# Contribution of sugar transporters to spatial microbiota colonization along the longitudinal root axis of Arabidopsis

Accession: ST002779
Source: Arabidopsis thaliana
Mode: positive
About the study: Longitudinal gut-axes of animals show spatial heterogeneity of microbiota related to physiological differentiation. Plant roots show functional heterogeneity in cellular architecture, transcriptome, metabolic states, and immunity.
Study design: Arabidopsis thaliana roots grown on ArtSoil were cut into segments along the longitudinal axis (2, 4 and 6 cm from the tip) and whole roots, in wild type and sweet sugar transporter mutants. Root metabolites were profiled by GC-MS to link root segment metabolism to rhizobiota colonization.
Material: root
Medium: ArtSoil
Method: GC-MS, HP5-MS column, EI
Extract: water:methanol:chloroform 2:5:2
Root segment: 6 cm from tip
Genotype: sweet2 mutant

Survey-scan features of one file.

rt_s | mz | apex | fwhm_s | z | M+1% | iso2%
430 | 63.5 | 1.3e3 | 1 | - | - | -
430 | 111.1 | 9.2e3 | 1 | - | - | -
430 | 83.0 | 2.3e3 | 2 | - | - | -
431 | 68.0 | 1.4e3 | 2 | - | - | -
431 | 84.1 | 5.3e3 | 2 | - | - | -
431 | 98.0 | 5.2e3 | 2 | - | - | -
431 | 112.0 | 4.2e3 | 2 | - | - | -
433 | 101.0 | 8.8e3 | 2 | - | - | -
433 | 129.0 | 5.9e3 | 2 | - | - | -
433 | 116.0 | 5.2e3 | 2 | - | - | -
433 | 173.0 | 4.3e3 | 1 | - | - | -
433 | 99.0 | 3.9e3 | 2 | - | - | -
433 | 160.0 | 3.0e3 | 2 | 1 | 16 | -
433 | 145.0 | 1.5e3 | 2 | - | - | -
433 | 111.0 | 8.3e3 | 2 | - | - | -
433 | 82.0 | 2.7e3 | 2 | - | - | -
435 | 165.0 | 1.5e3 | 2 | - | - | -
436 | 137.0 | 2.8e3 | 1 | - | - | -
436 | 138.0 | 1.3e3 | 1 | - | - | -
437 | 188.0 | 2.2e3 | 2 | - | - | -
437 | 170.0 | 1.8e3 | 2 | - | - | -
437 | 91.0 | 2.7e3 | 3 | - | - | -
437 | 135.0 | 2.4e3 | 2 | - | - | -
437 | 165.0 | 2.9e3 | 1 | - | - | -
438 | 152.0 | 4.8e3 | 2 | - | - | -
438 | 221.0 | 2.0e3 | 2 | 1 | 23 | -
438 | 167.0 | 1.7e3 | 2 | - | - | -
440 | 71.1 | 8.9e3 | 2 | - | - | -
440 | 85.1 | 8.4e3 | 2 | - | - | -
440 | 99.0 | 2.4e3 | 2 | - | - | -
440 | 191.0 | 2.7e3 | 2 | - | - | -
440 | 233.0 | 1.5e3 | 2 | - | - | -
441 | 177.0 | 1.5e3 | 2 | - | - | -
441 | 116.0 | 4.3e3 | 1 | - | - | -
442 | 115.0 | 6.4e3 | 1 | - | - | -
442 | 114.0 | 1.9e3 | 2 | - | - | -
442 | 146.0 | 2.0e3 | 4 | - | - | -
443 | 201.1 | 4.1e3 | 1 | - | - | -
443 | 160.0 | 2.1e3 | 1 | - | - | -
443 | 249.0 | 1.8e3 | 2 | - | - | -
443 | 337.0 | 1.3e3 | 1 | - | - | -
444 | 132.0 | 4.9e3 | 1 | - | - | -
444 | 129.0 | 3.2e3 | 2 | - | - | -
444 | 188.0 | 3.1e3 | 2 | - | - | -
444 | 95.0 | 1.9e3 | 2 | - | - | -
444 | 61.0 | 1.9e3 | 3 | - | - | -
444 | 145.0 | 1.8e3 | 3 | - | - | -
444 | 143.0 | 1.8e3 | 2 | - | - | -
445 | 128.0 | 2.7e3 | 2 | - | - | -
446 | 267.0 | 6.8e3 | 2 | 1 | 26 | 16
446 | 355.1 | 6.1e3 | 1 | - | - | -
446 | 356.0 | 2.6e3 | 1 | - | - | -
446 | 357.0 | 1.7e3 | 2 | 1 | 20 | -
446 | 115.0 | 2.1e3 | 3 | - | - | -
447 | 110.0 | 3.4e3 | 2 | - | - | -
447 | 114.0 | 2.8e3 | 2 | - | - | -
447 | 179.0 | 2.5e3 | 3 | - | - | -
447 | 81.0 | 1.4e3 | 3 | - | - | -
447 | 189.0 | 1.4e3 | 1 | - | - | -
447 | 216.1 | 5.7e3 | 1 | 1 | 23 | 9
447 | 188.0 | 5.3e3 | 2 | - | - | -
447 | 159.0 | 2.0e3 | 2 | - | - | -
447 | 101.0 | 1.5e3 | 4 | - | - | -
448 | 146.0 | 3.7e3 | 3 | - | - | -
448 | 129.0 | 3.5e3 | 2 | - | - | -
448 | 98.0 | 2.8e3 | 2 | - | - | -
448 | 102.0 | 2.1e3 | 2 | - | - | -
448 | 99.0 | 1.9e3 | 3 | - | - | -
448 | 242.0 | 2.4e3 | 1 | - | - | -
448 | 181.0 | 5.0e3 | 2 | - | - | -
448 | 82.5 | 2.5e3 | 2 | - | - | -
448 | 165.0 | 1.1e4 | 1 | 1 | 17 | 12
448 | 106.0 | 5.9e3 | 2 | - | - | -
448 | 195.1 | 4.3e3 | 2 | 1 | 21 | 7
448 | 82.8 | 2.6e3 | 2 | - | - | -
448 | 178.0 | 2.3e3 | 2 | - | - | -
449 | 104.0 | 1.6e3 | 2 | - | - | -
451 | 89.0 | 6.6e3 | 2 | - | - | -
451 | 189.0 | 5.2e3 | 2 | 1 | 19 | -
451 | 172.9 | 1.4e3 | 2 | 1 | 21 | -
451 | 205.0 | 3.2e3 | 2 | 1 | 22 | -
451 | 285.0 | 2.7e3 | 1 | 1 | 19 | -
451 | 176.9 | 1.9e3 | 2 | - | - | -
451 | 118.9 | 1.5e3 | 4 | - | - | -
451 | 279.0 | 1.5e3 | 2 | - | - | -
451 | 234.9 | 1.4e3 | 1 | - | - | -
451 | 221.0 | 1.4e3 | 2 | 1 | 24 | 29
451 | 191.0 | 6.5e3 | 2 | 1 | 23 | -
451 | 251.0 | 5.0e3 | 2 | 1 | 27 | 24
451 | 192.9 | 3.5e3 | 2 | 1 | 18 | -
451 | 87.0 | 2.5e3 | 2 | - | - | -
451 | 353.1 | 2.3e3 | 2 | - | - | -
451 | 202.9 | 1.4e3 | 1 | 1 | 22 | -
451 | 354.0 | 1.3e3 | 1 | - | - | -
452 | 70.1 | 7.7e3 | 2 | - | - | -
452 | 188.1 | 2.7e3 | 2 | - | - | -
452 | 170.0 | 1.6e3 | 2 | - | - | -
452 | 187.1 | 6.4e3 | 2 | - | - | -
453 | 267.9 | 1.7e3 | 3 | - | - | -
453 | 355.0 | 5.2e3 | 2 | 1 | 39 | 25
453 | 117.0 | 4.3e3 | 4 | - | - | -
453 | 95.0 | 1.5e3 | 4 | - | - | -
453 | 97.0 | 4.5e3 | 2 | - | - | -
453 | 99.1 | 2.5e3 | 2 | - | - | -
453 | 81.0 | 1.4e3 | 2 | - | - | -
454 | 68.1 | 3.5e3 | 2 | - | - | -
454 | 124.0 | 2.9e3 | 2 | - | - | -
454 | 109.0 | 2.8e3 | 2 | - | - | -
454 | 82.1 | 2.5e3 | 2 | - | - | -
454 | 133.0 | 7.3e3 | 2 | - | - | -
454 | 163.0 | 7.0e3 | 1 | 1 | 18 | 23
454 | 134.9 | 3.0e3 | 2 | - | - | -
454 | 137.0 | 1.7e3 | 2 | - | - | -
454 | 211.0 | 5.0e3 | 1 | 1 | 20 | 10
454 | 256.0 | 4.8e3 | 1 | 1 | 17 | 11
454 | 98.0 | 3.9e3 | 2 | - | - | -
454 | 194.9 | 2.7e3 | 1 | - | - | -
456 | 166.0 | 2.6e3 | 2 | - | - | -
456 | 151.0 | 3.8e3 | 1 | - | - | -
457 | 146.1 | 1.9e3 | 2 | - | - | -
459 | 187.0 | 3.1e3 | 1 | - | - | -
459 | 356.0 | 1.4e3 | 1 | - | - | -
459 | 130.0 | 9.6e3 | 2 | - | - | -
459 | 110.0 | 6.6e3 | 2 | - | - | -
459 | 241.0 | 3.6e3 | 2 | 1 | 17 | -
459 | 118.0 | 1.5e3 | 2 | - | - | -
460 | 267.0 | 3.1e3 | 1 | 1 | 28 | -
460 | 355.0 | 2.7e3 | 2 | - | - | -
461 | 116.0 | 3.2e3 | 2 | - | - | -
461 | 115.0 | 1.9e3 | 3 | - | - | -
461 | 102.0 | 1.1e4 | 2 | - | - | -
461 | 103.0 | 1.1e4 | 2 | - | - | -
461 | 146.1 | 8.5e3 | 2 | - | - | -
461 | 86.0 | 8.1e3 | 2 | - | - | -
461 | 119.0 | 7.8e3 | 2 | 1 | 15 | 10
461 | 191.1 | 7.6e3 | 2 | 1 | 17 | 14
461 | 72.1 | 7.3e3 | 2 | - | - | -
461 | 104.0 | 5.6e3 | 2 | - | - | -
461 | 99.0 | 4.8e3 | 2 | - | - | -
461 | 100.0 | 4.3e3 | 2 | - | - | -
461 | 101.0 | 4.3e3 | 2 | - | - | -
461 | 171.0 | 3.5e3 | 2 | - | - | -
461 | 162.0 | 2.8e3 | 1 | - | - | -
461 | 105.0 | 2.8e3 | 2 | - | - | -
461 | 176.0 | 2.1e3 | 2 | - | - | -
461 | 87.0 | 2.0e3 | 4 | - | - | -
461 | 177.0 | 1.4e3 | 2 | - | - | -
461 | 173.0 | 1.4e3 | 2 | - | - | -
461 | 61.0 | 2.2e3 | 2 | - | - | -
461 | 88.0 | 2.1e3 | 2 | - | - | -
461 | 189.0 | 1.5e3 | 1 | - | - | -
461 | 236.9 | 2.3e3 | 1 | 1 | 17 | -
462 | 253.0 | 7.3e3 | 1 | 1 | 19 | 12
462 | 225.0 | 2.7e3 | 1 | - | - | -
462 | 226.9 | 2.1e3 | 2 | 1 | 16 | -
462 | 139.0 | 3.9e3 | 2 | - | - | -
463 | 216.0 | 2.2e3 | 2 | - | - | -
463 | 188.0 | 1.9e3 | 2 | - | - | -
464 | 117.0 | 3.4e3 | 2 | - | - | -
464 | 67.0 | 2.9e3 | 2 | - | - | -
464 | 68.1 | 2.1e3 | 2 | - | - | -
464 | 83.1 | 8.8e3 | 2 | - | - | -
464 | 126.0 | 8.3e3 | 3 | - | - | -
464 | 141.2 | 5.8e3 | 2 | - | - | -
464 | 82.0 | 2.7e3 | 1 | - | - | -
464 | 128.0 | 2.7e3 | 2 | - | - | -
464 | 97.1 | 4.5e3 | 2 | - | - | -
464 | 140.1 | 3.3e3 | 2 | - | - | -
464 | 111.0 | 1.6e3 | 2 | - | - | -
466 | 159.0 | 1.3e3 | 2 | - | - | -
466 | 89.0 | 2.3e3 | 2 | - | - | -
467 | 145.0 | 1.5e3 | 2 | - | - | -
468 | 113.0 | 2.0e3 | 3 | - | - | -
468 | 141.1 | 1.7e3 | 2 | - | - | -
468 | 146.0 | 1.5e3 | 3 | - | - | -
468 | 85.1 | 7.6e3 | 2 | - | - | -
468 | 71.1 | 7.4e3 | 2 | - | - | -
468 | 70.1 | 4.3e3 | 2 | - | - | -
468 | 150.0 | 2.7e3 | 1 | - | - | -
469 | 112.1 | 9.8e3 | 1 | - | - | -
469 | 228.0 | 1.6e3 | 1 | 1 | 24 | -
469 | 112.0 | 9.8e3 | 2 | - | - | -
469 | 82.0 | 2.3e3 | 2 | - | - | -
469 | 151.9 | 1.4e3 | 2 | - | - | -
469 | 181.0 | 7.3e3 | 2 | 1 | 11 | -
470 | 169.0 | 3.1e3 | 2 | - | - | -
472 | 85.1 | 6.5e3 | 2 | - | - | -
472 | 84.0 | 2.8e3 | 2 | - | - | -
472 | 89.0 | 2.6e3 | 2 | - | - | -
472 | 141.1 | 1.7e3 | 1 | - | - | -
472 | 216.1 | 1.8e3 | 1 | - | - | -
473 | 145.0 | 1.7e3 | 2 | - | - | -
473 | 113.1 | 2.7e3 | 2 | - | - | -
474 | 98.1 | 3.8e3 | 2 | - | - | -
474 | 112.1 | 3.4e3 | 2 | - | - | -
474 | 71.1 | 1.1e4 | 2 | - | - | -
474 | 70.0 | 3.9e3 | 3 | - | - | -
474 | 99.1 | 2.6e3 | 2 | - | - | -
474 | 247.0 | 1.4e3 | 1 | 1 | 26 | 21
475 | 214.1 | 3.8e3 | 1 | - | - | -
